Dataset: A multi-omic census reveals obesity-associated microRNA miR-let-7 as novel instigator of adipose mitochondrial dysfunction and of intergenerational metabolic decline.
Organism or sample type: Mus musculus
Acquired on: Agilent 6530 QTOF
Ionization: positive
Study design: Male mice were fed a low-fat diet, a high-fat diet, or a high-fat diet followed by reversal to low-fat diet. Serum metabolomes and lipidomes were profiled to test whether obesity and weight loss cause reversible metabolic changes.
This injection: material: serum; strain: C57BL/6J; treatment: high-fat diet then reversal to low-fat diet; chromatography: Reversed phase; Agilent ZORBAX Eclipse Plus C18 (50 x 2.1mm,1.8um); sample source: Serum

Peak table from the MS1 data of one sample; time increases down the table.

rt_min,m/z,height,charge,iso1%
2.12,135.029,9.2e2,-,-
2.12,191.020,8.9e2,-,-
2.12,102.052,6.9e2,-,-
2.13,289.069,1.3e3,-,-
2.13,200.002,9.7e2,-,-
2.14,574.162,2.6e3,-,-
2.14,443.128,2.3e3,-,-
2.14,116.071,1.2e3,-,-
2.14,154.974,1.0e3,-,-
2.14,243.095,3.4e3,-,-
2.15,537.166,3.3e3,1,27
2.15,215.139,1.2e3,-,-
2.15,511.171,9.6e2,-,-
2.15,389.132,1.1e3,-,-
2.15,367.150,9.8e2,-,-
2.15,313.049,8.7e2,-,-
2.15,405.123,7.3e2,-,-
2.16,408.149,3.7e3,1,24
2.16,404.129,3.3e3,-,-
2.16,575.130,2.1e3,-,-
2.16,369.012,1.0e3,-,-
2.16,224.128,9.7e2,-,-
2.17,183.989,8.2e2,-,-
2.17,358.986,8.0e2,-,-
2.17,159.025,1.8e3,-,-
2.17,183.986,7.1e2,-,-
2.17,339.151,7.1e2,-,-
2.18,195.993,1.3e3,-,-
2.18,154.968,1.2e3,-,-
2.18,144.050,7.9e2,-,-
2.18,207.987,7.9e2,-,-
2.18,130.044,1.1e3,-,-
2.18,224.125,8.8e2,-,-
2.18,142.961,7.9e2,-,-
2.19,151.038,1.1e3,-,-
2.19,234.133,1.1e3,-,-
2.19,139.052,8.6e2,-,-
2.19,162.111,7.9e2,-,-
2.19,84.960,1.5e3,-,-
2.19,184.986,8.0e2,-,-
